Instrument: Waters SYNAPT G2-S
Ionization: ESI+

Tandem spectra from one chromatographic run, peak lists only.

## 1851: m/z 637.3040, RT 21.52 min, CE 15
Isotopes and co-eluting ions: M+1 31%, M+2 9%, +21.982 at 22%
[[615.634,0.89], [553.891,0.40], [494.511,0.39], [443.724,0.46], [435.851,0.39], [415.763,0.56], [409.859,0.42], [381.756,0.65], [375.133,0.56], [368.834,0.39], [227.002,1.00], [220.938,0.60], [168.910,0.56], [140.069,0.56]]

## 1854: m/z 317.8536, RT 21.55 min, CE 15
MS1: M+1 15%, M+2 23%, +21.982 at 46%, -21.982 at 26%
[[271.938,0.47], [255.811,0.89], [227.862,0.71], [216.879,1.00], [208.876,0.50], [207.843,0.50], [188.901,0.45], [172.867,0.50], [172.860,0.74], [163.151,0.58], [145.050,0.40], [116.933,0.68], [112.900,0.44], [107.063,0.73]]

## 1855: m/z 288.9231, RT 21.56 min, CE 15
[[256.308,0.36], [252.899,0.36], [233.830,0.46], [232.903,0.51], [212.868,0.42], [211.885,0.40], [211.868,1.00], [201.873,0.43], [183.855,0.36], [157.871,0.36], [156.865,0.48], [149.905,0.40], [132.901,0.51], [116.930,0.40]]

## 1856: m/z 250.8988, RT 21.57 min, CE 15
[[227.888,0.40], [216.861,0.41], [215.019,0.21], [192.975,0.68], [189.846,0.21], [188.909,0.32], [167.876,0.20], [160.910,0.20], [153.924,0.40], [149.906,0.20], [141.912,0.28], [135.923,0.24], [133.909,0.83], [132.902,1.00]]

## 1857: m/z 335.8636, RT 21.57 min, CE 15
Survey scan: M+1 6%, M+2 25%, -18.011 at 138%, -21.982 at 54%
[[295.196,0.50], [269.884,0.40], [254.874,0.52], [234.931,0.38], [231.847,0.42], [222.844,0.66], [222.839,0.61], [211.820,0.71], [206.908,1.00], [206.900,0.69], [195.873,0.56], [189.873,0.50], [156.095,0.42], [133.910,0.81]]

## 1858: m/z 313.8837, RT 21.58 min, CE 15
[[274.876,0.57], [250.903,0.41], [250.830,0.41], [250.816,0.63], [250.017,0.69], [247.116,0.43], [212.871,0.94], [212.864,0.55], [209.847,1.00], [204.828,0.73], [189.867,0.61], [188.936,0.45], [165.097,0.75], [163.928,0.45]]

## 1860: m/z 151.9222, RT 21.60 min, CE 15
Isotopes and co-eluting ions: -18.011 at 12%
[[148.516,0.57], [145.857,0.45], [143.680,0.60], [133.624,0.38], [132.898,0.38], [115.229,1.00]]

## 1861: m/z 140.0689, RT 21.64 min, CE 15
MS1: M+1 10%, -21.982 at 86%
[[100.955,1.00]]

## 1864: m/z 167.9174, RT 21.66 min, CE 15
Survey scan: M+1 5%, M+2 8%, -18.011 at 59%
[[133.378,1.00]]

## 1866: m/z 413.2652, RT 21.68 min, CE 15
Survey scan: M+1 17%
[[394.761,0.43], [367.752,0.47], [349.759,0.49], [336.759,0.41], [327.814,0.40], [327.804,0.75], [309.788,0.44], [300.896,0.44], [299.810,0.41], [266.806,1.00], [263.793,0.56], [214.824,0.47], [213.771,0.47], [172.046,1.00]]

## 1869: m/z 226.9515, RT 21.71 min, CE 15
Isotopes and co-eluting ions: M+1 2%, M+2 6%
[[203.152,0.61], [185.884,0.63], [172.921,0.61], [168.907,1.00], [167.915,0.55], [156.886,0.97], [155.013,0.58], [150.975,0.76], [149.903,0.50], [134.890,0.50], [132.905,0.61], [122.105,0.76], [106.069,0.39]]

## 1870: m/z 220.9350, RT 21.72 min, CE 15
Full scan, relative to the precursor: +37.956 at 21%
[[189.020,0.35], [188.861,0.35], [184.036,0.26], [179.908,0.42], [178.099,0.27], [166.906,0.65], [165.909,0.58], [165.115,0.27], [151.922,0.97], [150.964,0.32], [150.914,0.76], [133.912,0.27], [132.903,1.00], [131.913,0.26]]

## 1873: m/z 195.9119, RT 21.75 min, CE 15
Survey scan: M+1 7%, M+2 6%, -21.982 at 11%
[[140.829,0.46], [138.968,1.00], [123.044,0.28], [122.628,0.34], [121.584,0.30]]

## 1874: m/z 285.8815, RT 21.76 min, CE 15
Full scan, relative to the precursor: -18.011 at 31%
[[244.910,0.11], [227.882,0.22], [212.866,0.12], [210.872,0.15], [209.873,1.00], [209.152,0.12], [192.874,0.12], [188.066,0.08], [172.861,0.12], [158.953,0.08], [155.900,0.09], [140.956,0.09], [127.866,0.08], [116.932,0.08]]

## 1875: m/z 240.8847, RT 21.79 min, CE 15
[[212.887,0.91], [164.923,0.68], [132.905,1.00], [110.977,0.91]]

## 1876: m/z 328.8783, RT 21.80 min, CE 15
[[290.851,0.73], [287.853,0.80], [287.844,1.00], [270.870,0.50], [270.841,0.58], [269.840,0.97], [266.840,0.48], [251.800,0.49], [249.832,0.54], [232.830,0.42], [212.845,0.55], [199.835,0.53], [140.914,0.41], [132.903,0.54]]

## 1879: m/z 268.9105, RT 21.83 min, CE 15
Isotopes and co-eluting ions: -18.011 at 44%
[[227.884,0.23], [212.884,0.27], [210.880,1.00], [209.875,0.60], [204.907,0.41], [193.871,0.23], [192.871,0.28], [190.773,0.28], [162.914,0.23], [160.911,0.32], [159.066,0.32], [153.986,0.23], [122.949,0.23], [122.025,0.29]]

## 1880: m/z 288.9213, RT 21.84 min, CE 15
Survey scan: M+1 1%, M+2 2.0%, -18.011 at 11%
[[258.844,0.51], [250.840,0.49], [247.226,0.77], [244.871,0.45], [230.878,0.45], [215.831,0.51], [210.872,0.87], [202.149,0.92], [199.804,0.66], [188.873,0.47], [138.864,0.49], [134.940,1.00], [131.878,0.49], [100.947,0.47]]

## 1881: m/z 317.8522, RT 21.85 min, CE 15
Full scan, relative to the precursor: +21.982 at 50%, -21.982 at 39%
[[262.808,0.39], [261.820,1.00], [251.821,0.39], [248.863,0.49], [233.866,0.41], [232.122,0.59], [228.893,0.44], [210.072,0.39], [206.934,0.54], [203.858,0.54], [192.868,0.37], [186.881,0.88], [128.911,0.38], [116.932,0.83]]

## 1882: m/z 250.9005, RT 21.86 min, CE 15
[[232.850,0.55], [190.883,0.60], [179.088,0.45], [176.898,0.51], [175.074,0.43], [163.903,0.31], [156.091,0.37], [150.915,0.62], [148.910,0.36], [133.910,1.00], [132.903,0.34], [129.012,0.57], [121.952,0.47], [105.035,0.58]]

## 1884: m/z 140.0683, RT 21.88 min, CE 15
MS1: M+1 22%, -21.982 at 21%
[[103.286,1.00], [100.317,0.36]]

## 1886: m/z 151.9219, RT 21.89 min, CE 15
[[133.962,1.00], [131.715,0.68]]

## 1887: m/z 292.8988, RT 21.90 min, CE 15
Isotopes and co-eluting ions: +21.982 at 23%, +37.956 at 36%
[[258.896,0.53], [255.870,0.68], [236.823,0.61], [228.953,0.51], [215.828,0.49], [213.880,0.49], [210.883,1.00], [209.871,0.74], [206.906,0.46], [205.861,0.46], [199.035,0.47], [196.870,0.46], [162.907,0.46], [103.055,0.50]]

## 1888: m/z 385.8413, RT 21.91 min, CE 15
[[373.909,0.91], [323.822,0.36], [321.808,0.37], [318.839,0.68], [286.789,0.51], [279.841,0.48], [276.831,0.60], [264.795,0.54], [256.852,1.00], [239.942,0.58], [208.899,0.35], [204.836,0.45], [189.060,0.37], [164.931,0.55]]

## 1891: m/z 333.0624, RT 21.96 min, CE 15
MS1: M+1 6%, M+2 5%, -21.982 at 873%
[[291.854,0.58], [290.861,0.77], [271.866,0.46], [260.868,0.71], [240.875,0.73], [234.829,0.73], [218.892,0.42], [212.845,0.44], [204.831,0.48], [199.023,0.42], [156.895,1.00], [135.057,0.48], [134.017,0.52], [130.933,0.46]]

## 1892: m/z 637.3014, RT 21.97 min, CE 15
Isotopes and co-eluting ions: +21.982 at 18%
[[623.202,0.64], [622.672,0.55], [582.663,0.57], [576.644,0.51], [573.676,0.66], [488.670,0.55], [450.895,0.51], [338.834,0.53], [332.793,1.00], [321.825,0.72], [316.826,0.51], [311.082,0.70], [223.184,0.49], [134.020,0.62]]

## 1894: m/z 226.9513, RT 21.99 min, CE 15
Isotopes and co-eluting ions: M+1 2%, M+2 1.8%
[[190.986,0.17], [190.936,0.19], [169.908,0.16], [163.025,0.26], [156.894,0.44], [151.925,0.16], [132.904,1.00], [112.901,0.16]]

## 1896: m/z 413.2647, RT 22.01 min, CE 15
[[395.794,0.49], [366.751,0.54], [322.757,0.44], [290.147,0.48], [274.826,0.58], [265.870,1.00], [264.800,0.48], [247.889,0.46], [241.110,0.41], [236.847,0.56], [218.877,0.51], [200.888,0.50], [199.098,0.74], [155.188,0.40]]

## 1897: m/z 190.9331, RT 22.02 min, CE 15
[[139.952,0.49], [135.048,0.55], [132.907,1.00], [132.901,0.29], [116.931,0.55], [107.046,0.46]]

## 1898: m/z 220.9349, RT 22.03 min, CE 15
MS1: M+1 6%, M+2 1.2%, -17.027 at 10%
[[203.775,0.16], [193.923,0.15], [190.994,0.21], [157.811,0.18], [153.925,0.13], [153.910,0.16], [151.922,0.35], [149.882,0.12], [133.908,0.13], [132.903,1.00], [130.906,0.25], [129.907,0.14], [126.916,0.16], [111.893,0.13]]

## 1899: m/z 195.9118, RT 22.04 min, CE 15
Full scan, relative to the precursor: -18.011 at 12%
[[181.090,0.30], [156.960,0.53], [142.908,0.38], [138.950,0.36], [136.900,1.00]]

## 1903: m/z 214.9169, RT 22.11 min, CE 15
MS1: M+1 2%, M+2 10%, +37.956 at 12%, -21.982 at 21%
[[178.892,0.74], [137.106,1.00]]

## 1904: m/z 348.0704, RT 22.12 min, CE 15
[[330.932,0.17], [327.812,0.20], [312.836,0.21], [283.836,0.27], [267.845,0.30], [266.832,0.21], [249.841,0.39], [248.830,0.26], [232.827,0.17], [204.833,1.00], [191.051,0.16], [156.892,0.17], [136.062,0.44], [115.908,0.16]]

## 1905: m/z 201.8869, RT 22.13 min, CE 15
[[163.922,1.00]]

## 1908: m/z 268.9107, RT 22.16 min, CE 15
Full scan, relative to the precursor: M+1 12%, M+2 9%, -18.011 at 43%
[[264.937,0.39], [253.762,0.27], [228.890,0.67], [210.878,1.00], [209.870,0.51], [206.925,0.31], [206.903,0.40], [202.892,0.44], [192.871,0.88], [171.859,0.45], [150.911,0.67], [140.959,0.29], [140.912,0.29], [139.863,0.43]]

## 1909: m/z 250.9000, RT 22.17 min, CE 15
[[237.032,0.49], [206.918,0.33], [201.932,0.84], [188.930,0.30], [185.937,0.91], [167.921,0.25], [151.921,0.98], [151.918,0.58], [151.865,0.27], [149.916,0.75], [149.905,1.00], [134.919,0.28], [134.892,0.27], [132.901,0.44]]

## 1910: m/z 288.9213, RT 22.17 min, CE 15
[[229.875,0.80], [228.892,0.30], [224.908,0.59], [217.846,0.34], [212.871,0.53], [211.871,0.30], [209.874,1.00], [206.900,0.63], [198.871,0.52], [184.884,0.81], [176.898,0.59], [156.085,0.37], [128.872,0.42], [116.930,0.64]]

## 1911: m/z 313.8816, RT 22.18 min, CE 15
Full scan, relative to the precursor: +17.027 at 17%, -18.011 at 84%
[[281.866,0.39], [273.886,0.58], [262.862,0.32], [258.900,0.30], [249.861,0.36], [231.849,0.39], [207.878,0.47], [204.833,1.00], [193.838,0.39], [187.838,0.61], [180.889,0.33], [171.859,0.77], [150.090,0.30], [129.862,0.33]]

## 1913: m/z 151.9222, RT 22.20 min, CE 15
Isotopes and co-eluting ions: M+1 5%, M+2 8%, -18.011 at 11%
[[149.982,1.00], [122.308,0.38], [122.022,0.36], [119.505,0.33]]

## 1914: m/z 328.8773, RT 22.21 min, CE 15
[[291.845,0.35], [288.856,0.93], [287.852,1.00], [270.843,0.35], [266.862,0.33], [265.924,0.38], [250.838,0.36], [249.833,0.66], [249.827,0.46], [221.807,0.49], [209.870,0.37], [194.872,0.38], [175.851,0.30], [147.911,0.38]]

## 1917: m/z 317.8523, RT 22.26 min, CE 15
[[282.882,1.00], [260.900,0.56], [252.848,0.39], [234.854,0.63], [233.828,0.54], [224.833,0.40], [219.896,0.37], [209.875,0.33], [208.829,0.35], [190.837,0.33], [188.862,0.58], [173.872,0.58], [160.992,0.33], [154.905,0.33]]

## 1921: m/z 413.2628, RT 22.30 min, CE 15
[[413.257,0.82], [352.766,0.59], [339.760,0.53], [326.801,1.00], [324.200,0.63], [314.386,0.53], [312.813,0.82], [309.833,0.59], [283.825,0.49], [279.825,0.74], [269.746,0.53], [256.852,0.78], [224.906,0.49], [145.039,0.53]]

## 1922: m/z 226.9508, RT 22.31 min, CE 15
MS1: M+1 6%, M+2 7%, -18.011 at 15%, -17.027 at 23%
[[215.828,0.20], [190.934,0.16], [174.899,0.18], [167.918,0.26], [158.093,0.33], [157.005,0.16], [153.000,0.19], [150.917,0.26], [149.905,0.16], [132.903,1.00], [118.921,0.21]]

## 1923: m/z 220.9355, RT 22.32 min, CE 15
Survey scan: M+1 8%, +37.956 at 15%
[[208.975,0.37], [171.857,0.34], [163.922,0.28], [156.941,0.34], [153.923,0.21], [152.906,0.29], [151.922,0.39], [148.907,0.51], [143.907,0.21], [135.910,0.21], [135.105,0.40], [133.914,0.54], [132.902,1.00], [130.886,0.27]]

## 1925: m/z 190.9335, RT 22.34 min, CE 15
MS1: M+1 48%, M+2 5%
[[169.052,0.17], [168.081,0.21], [152.907,0.21], [135.047,0.27], [133.903,0.33], [133.020,0.18], [132.904,1.00], [129.878,0.38], [124.918,0.14], [116.944,0.17], [114.117,0.14], [107.049,0.22], [104.957,0.24], [101.018,0.39]]

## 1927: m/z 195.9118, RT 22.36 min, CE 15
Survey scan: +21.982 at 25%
[[156.970,0.44], [154.903,0.84], [153.922,0.69], [138.966,0.63], [138.951,0.94], [136.048,0.84], [132.904,0.81], [111.891,0.56], [108.974,1.00]]

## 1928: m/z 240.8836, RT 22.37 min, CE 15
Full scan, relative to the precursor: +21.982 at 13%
[[224.914,0.28], [210.880,0.54], [198.924,0.28], [198.068,0.62], [197.855,1.00], [180.921,0.51], [174.903,0.39], [172.860,0.71], [167.874,0.31], [138.908,0.33], [132.909,0.72], [132.904,0.34], [119.019,0.52], [116.062,0.31]]

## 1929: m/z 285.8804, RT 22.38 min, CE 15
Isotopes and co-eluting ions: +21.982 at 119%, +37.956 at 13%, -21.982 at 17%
[[250.180,0.07], [245.893,0.13], [231.927,0.09], [228.882,0.07], [227.885,0.30], [212.881,0.07], [212.869,0.09], [210.872,0.09], [209.873,1.00], [208.901,0.07], [190.870,0.07], [189.868,0.08], [128.871,0.08], [118.899,0.14]]

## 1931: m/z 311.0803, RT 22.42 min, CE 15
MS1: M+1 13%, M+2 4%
[[268.906,0.06], [251.838,0.06], [250.899,0.18], [245.101,0.15], [210.872,0.14], [209.873,1.00], [199.912,0.07], [192.869,0.06], [156.080,0.10], [156.075,0.18], [154.063,0.06], [149.002,0.09], [108.042,0.07], [103.893,0.06]]

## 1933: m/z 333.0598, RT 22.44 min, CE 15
[[305.905,0.41], [255.853,0.41], [234.200,0.73], [232.830,1.00], [231.078,0.69], [217.838,0.39], [212.884,0.41], [201.009,0.58], [200.882,0.51], [190.833,0.41], [189.865,0.41], [176.884,0.44], [130.049,0.49], [120.924,0.51]]

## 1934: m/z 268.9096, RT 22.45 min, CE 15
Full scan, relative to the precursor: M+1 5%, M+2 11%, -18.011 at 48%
[[251.866,0.35], [228.895,0.42], [227.161,0.53], [210.883,0.43], [205.861,0.32], [202.903,0.47], [192.870,1.00], [192.828,0.38], [187.869,0.28], [183.935,0.37], [178.908,0.57], [171.859,0.33], [154.977,0.42], [140.912,0.35]]

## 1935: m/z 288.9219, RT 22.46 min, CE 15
[[254.868,0.34], [245.284,0.37], [230.873,0.31], [229.873,0.88], [227.881,0.39], [220.934,0.32], [215.828,0.62], [211.872,0.42], [210.869,1.00], [209.872,0.37], [198.875,0.32], [190.877,0.33], [172.861,0.37], [157.895,0.28]]

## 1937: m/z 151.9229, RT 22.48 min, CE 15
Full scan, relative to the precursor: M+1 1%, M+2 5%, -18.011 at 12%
[[149.075,1.00], [127.353,0.49], [126.766,0.31]]

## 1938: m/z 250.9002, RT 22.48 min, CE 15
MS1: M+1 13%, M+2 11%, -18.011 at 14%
[[201.152,0.37], [200.004,0.69], [178.979,0.31], [178.066,0.34], [167.917,0.63], [152.912,0.28], [151.921,0.70], [151.914,0.32], [150.916,0.74], [135.909,0.39], [132.903,1.00], [130.879,0.27], [129.873,0.31], [119.933,0.31]]

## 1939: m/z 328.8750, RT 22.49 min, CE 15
[[306.683,0.23], [287.848,1.00], [270.851,0.31], [270.842,0.33], [269.836,0.29], [267.841,0.23], [256.307,0.29], [253.826,0.30], [249.831,0.70], [233.838,0.24], [212.887,0.23], [196.848,0.25], [192.875,0.37], [167.850,0.33]]

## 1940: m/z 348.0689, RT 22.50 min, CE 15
[[311.837,0.14], [287.854,0.15], [284.849,0.19], [267.846,0.24], [267.301,0.13], [266.843,0.16], [266.834,0.18], [233.855,0.17], [204.834,1.00], [193.925,0.15], [138.916,0.13], [136.060,0.17], [134.940,0.16], [130.908,0.12]]

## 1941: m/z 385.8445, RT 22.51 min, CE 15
[[370.238,0.52], [369.830,0.43], [353.341,0.51], [344.822,0.44], [333.306,0.45], [293.812,0.40], [293.805,0.41], [266.791,0.41], [263.790,0.38], [256.850,1.00], [252.782,0.69], [223.831,0.54], [213.175,0.41], [174.038,0.38]]

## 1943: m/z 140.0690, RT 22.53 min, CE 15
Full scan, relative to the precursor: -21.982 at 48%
[[129.439,0.88], [112.693,1.00]]

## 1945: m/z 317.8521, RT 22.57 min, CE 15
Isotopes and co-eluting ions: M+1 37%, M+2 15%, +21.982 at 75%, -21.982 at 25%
[[282.887,0.59], [273.858,0.57], [257.125,0.70], [256.870,0.62], [252.868,0.68], [245.899,0.70], [244.799,0.68], [233.842,1.00], [211.855,0.81], [211.841,0.57], [202.111,0.65], [189.883,0.78], [156.892,0.70], [152.907,0.59]]

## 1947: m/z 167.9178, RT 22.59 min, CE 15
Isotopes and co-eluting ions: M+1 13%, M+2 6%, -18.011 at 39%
[[150.924,0.61], [118.647,0.52], [104.946,1.00]]

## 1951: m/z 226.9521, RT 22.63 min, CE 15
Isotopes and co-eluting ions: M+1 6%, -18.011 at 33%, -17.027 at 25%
[[210.875,0.33], [189.865,0.37], [168.927,0.38], [168.910,0.33], [156.890,0.41], [152.912,0.36], [150.915,0.86], [149.905,1.00], [145.144,0.45], [133.911,0.40], [132.935,0.47], [132.907,0.72], [128.906,0.49], [110.905,0.37]]

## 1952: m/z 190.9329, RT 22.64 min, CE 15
[[174.884,0.32], [168.927,0.29], [168.921,0.28], [150.916,0.27], [148.073,0.31], [138.965,0.31], [135.042,0.41], [134.903,0.50], [132.909,0.54], [132.902,1.00], [128.905,0.27], [124.951,0.34], [116.934,0.27], [107.053,0.29]]

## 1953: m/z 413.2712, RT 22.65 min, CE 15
[[389.812,0.76], [379.815,0.57], [357.741,0.41], [354.804,0.57], [353.776,0.48], [323.736,0.59], [300.848,0.55], [261.773,0.47], [249.816,0.41], [248.858,0.59], [228.828,1.00], [156.898,0.53], [140.068,0.41], [120.039,0.45]]

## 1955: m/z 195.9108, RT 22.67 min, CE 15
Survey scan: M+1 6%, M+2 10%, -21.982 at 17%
[[185.828,0.51], [162.972,0.46], [144.925,0.69], [140.895,0.43], [136.889,0.57], [134.073,0.53], [132.905,1.00], [116.933,0.46]]

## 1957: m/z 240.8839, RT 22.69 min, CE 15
[[228.776,0.36], [222.920,0.26], [180.918,0.36], [176.908,0.24], [172.861,0.86], [171.865,0.60], [170.904,0.38], [168.927,1.00], [167.858,0.59], [164.924,0.31], [151.900,0.36], [149.906,0.25], [140.034,0.38], [104.957,0.95]]

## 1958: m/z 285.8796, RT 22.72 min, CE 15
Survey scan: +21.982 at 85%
[[266.837,0.10], [250.902,0.10], [227.884,0.49], [218.846,0.09], [210.881,0.17], [210.872,0.13], [209.874,1.00], [192.974,0.11], [192.873,0.37], [191.864,0.15], [190.878,0.11], [170.076,0.11], [154.058,0.12], [126.058,0.12]]

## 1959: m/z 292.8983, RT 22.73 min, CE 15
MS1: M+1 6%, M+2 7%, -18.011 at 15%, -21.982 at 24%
[[258.903,0.74], [258.896,0.87], [232.900,0.76], [228.898,1.00], [211.143,0.78], [208.109,0.81], [206.900,0.78], [192.871,0.78], [190.942,0.70], [185.833,0.76], [184.935,0.70], [179.088,0.73], [178.904,0.92], [169.863,0.73]]

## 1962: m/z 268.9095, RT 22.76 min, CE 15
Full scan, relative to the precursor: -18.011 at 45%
[[255.060,0.30], [251.870,0.36], [250.932,0.28], [250.853,0.22], [245.904,0.35], [228.895,0.45], [221.952,0.27], [213.883,0.29], [210.882,1.00], [209.872,0.55], [206.901,0.27], [196.917,0.29], [172.996,0.82], [171.862,0.44]]

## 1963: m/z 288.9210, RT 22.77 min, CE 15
[[232.831,0.55], [230.881,0.31], [224.895,0.37], [218.882,0.39], [211.870,0.35], [210.873,1.00], [209.874,0.68], [200.837,0.28], [195.924,0.33], [194.868,0.29], [186.905,0.27], [159.965,0.42], [158.888,0.43], [149.907,0.33]]

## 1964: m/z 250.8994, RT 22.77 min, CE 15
[[198.872,0.30], [190.877,0.58], [188.871,0.21], [186.914,0.20], [167.919,0.22], [152.922,0.46], [150.916,0.28], [149.907,1.00], [145.914,0.19], [144.118,0.23], [132.906,0.30], [118.920,0.22], [116.933,0.71], [115.058,0.30]]

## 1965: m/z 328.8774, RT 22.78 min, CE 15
[[325.799,0.27], [313.889,0.25], [305.855,0.36], [290.860,0.22], [289.844,0.22], [270.841,0.50], [269.852,0.30], [269.838,0.37], [256.307,0.27], [253.820,0.25], [250.833,0.25], [249.832,1.00], [187.829,0.23], [186.926,0.25]]

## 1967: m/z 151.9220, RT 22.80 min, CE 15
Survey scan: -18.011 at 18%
[[139.019,1.00], [127.600,0.82], [126.463,1.00]]

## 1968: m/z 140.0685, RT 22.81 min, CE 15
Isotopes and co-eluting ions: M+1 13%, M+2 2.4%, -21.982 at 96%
[[114.655,1.00]]

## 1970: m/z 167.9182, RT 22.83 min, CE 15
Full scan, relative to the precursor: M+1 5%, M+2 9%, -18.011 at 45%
[[165.074,0.70], [159.113,0.56], [132.905,1.00]]

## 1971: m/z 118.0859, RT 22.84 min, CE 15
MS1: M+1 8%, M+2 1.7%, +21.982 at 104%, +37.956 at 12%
[[118.083,1.00]]

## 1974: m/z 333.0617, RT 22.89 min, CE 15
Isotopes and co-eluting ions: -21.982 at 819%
[[296.127,0.48], [270.811,0.50], [255.860,0.38], [255.849,0.39], [254.845,1.00], [249.827,0.43], [242.842,0.36], [240.877,0.82], [236.885,0.38], [232.833,0.46], [187.829,0.38], [184.849,0.39], [132.905,0.36], [126.986,0.54]]

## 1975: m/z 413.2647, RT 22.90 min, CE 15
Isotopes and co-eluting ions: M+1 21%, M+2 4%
[[355.799,0.93], [348.831,0.27], [339.135,0.30], [306.798,0.46], [301.137,1.00], [283.080,0.48], [282.824,0.36], [274.818,0.24], [273.996,0.36], [273.923,0.30], [265.811,0.60], [265.799,0.38], [256.850,0.30], [144.042,0.26]]

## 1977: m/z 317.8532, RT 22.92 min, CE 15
[[268.305,1.00], [262.818,0.64], [237.835,0.59], [236.871,0.56], [229.885,0.87], [226.899,0.64], [209.890,0.69], [207.879,0.77], [198.904,0.62], [195.838,0.74], [194.911,0.77], [179.011,0.56], [148.063,0.56], [107.962,0.64]]

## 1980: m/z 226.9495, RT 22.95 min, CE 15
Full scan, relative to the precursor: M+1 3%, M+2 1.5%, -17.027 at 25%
[[193.907,0.26], [184.095,0.26], [167.919,0.43], [156.890,0.30], [151.906,0.26], [151.037,0.28], [150.911,0.39], [149.907,0.49], [149.901,0.30], [141.914,0.31], [134.919,0.25], [133.914,0.35], [132.904,1.00], [125.879,0.39]]

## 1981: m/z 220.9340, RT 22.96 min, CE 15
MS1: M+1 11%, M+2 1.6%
[[191.071,0.30], [189.071,0.27], [180.871,0.16], [178.904,0.21], [177.047,0.16], [166.076,0.16], [164.213,0.16], [150.936,0.15], [149.954,0.15], [134.919,0.23], [133.910,0.51], [132.903,1.00], [131.920,0.23], [121.068,0.24]]

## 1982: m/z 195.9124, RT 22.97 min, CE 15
[[138.963,1.00], [134.923,0.13], [120.953,0.20], [103.053,0.16]]

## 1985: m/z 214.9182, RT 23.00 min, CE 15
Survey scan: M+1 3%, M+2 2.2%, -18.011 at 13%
[[202.080,0.25], [197.770,0.17], [196.871,0.12], [186.921,0.09], [176.915,0.09], [174.080,0.17], [158.928,0.11], [150.899,0.11], [147.117,0.18], [140.917,1.00], [137.149,0.11], [136.930,0.14], [133.915,0.09]]

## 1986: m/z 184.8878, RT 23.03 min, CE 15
[[128.063,1.00], [106.919,0.52], [105.775,0.48]]

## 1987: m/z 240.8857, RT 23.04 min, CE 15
[[178.066,0.48], [156.865,1.00], [137.101,0.43]]

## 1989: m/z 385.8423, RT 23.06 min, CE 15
[[344.817,0.53], [329.804,1.00], [314.820,0.40], [311.828,0.54], [304.821,0.60], [299.844,0.54], [299.813,0.66], [283.794,0.77], [276.824,0.45], [275.983,0.43], [269.845,0.55], [256.852,0.92], [226.014,0.68], [162.914,0.45]]

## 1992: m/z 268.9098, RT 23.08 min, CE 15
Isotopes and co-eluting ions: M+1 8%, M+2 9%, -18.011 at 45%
[[234.859,0.46], [228.893,0.65], [220.877,0.46], [212.872,0.80], [209.877,0.56], [201.948,0.35], [192.880,0.37], [173.846,1.00], [171.859,0.37], [156.889,0.37], [155.061,0.48], [151.903,0.41], [148.920,0.35], [136.905,0.35]]

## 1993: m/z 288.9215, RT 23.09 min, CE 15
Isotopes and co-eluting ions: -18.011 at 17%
[[252.907,0.26], [249.879,0.44], [229.871,0.51], [229.848,0.41], [214.853,0.29], [213.899,0.27], [212.878,0.33], [211.870,0.65], [209.873,1.00], [201.903,0.32], [192.872,0.28], [178.874,0.32], [171.860,0.65], [116.929,0.35]]

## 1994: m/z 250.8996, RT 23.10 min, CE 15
[[198.132,0.36], [192.904,0.51], [190.948,0.36], [167.922,0.52], [167.917,0.36], [158.911,0.27], [155.197,0.34], [151.120,0.31], [150.916,0.32], [149.906,1.00], [134.899,0.62], [134.093,0.27], [133.913,0.77], [132.907,0.34]]

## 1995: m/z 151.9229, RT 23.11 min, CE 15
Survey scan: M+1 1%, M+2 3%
[[152.060,1.00]]

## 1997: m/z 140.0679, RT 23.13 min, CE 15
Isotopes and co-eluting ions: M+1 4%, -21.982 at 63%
[[112.160,1.00]]

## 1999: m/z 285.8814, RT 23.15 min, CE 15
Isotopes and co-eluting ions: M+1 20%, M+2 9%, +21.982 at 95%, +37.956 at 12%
[[250.898,0.16], [245.893,0.08], [212.880,0.09], [211.871,0.10], [210.875,0.12], [209.873,1.00], [204.883,0.09], [194.107,0.09], [192.869,0.22], [186.035,0.07], [157.879,0.07], [132.904,0.08], [128.061,0.08], [116.933,0.07]]
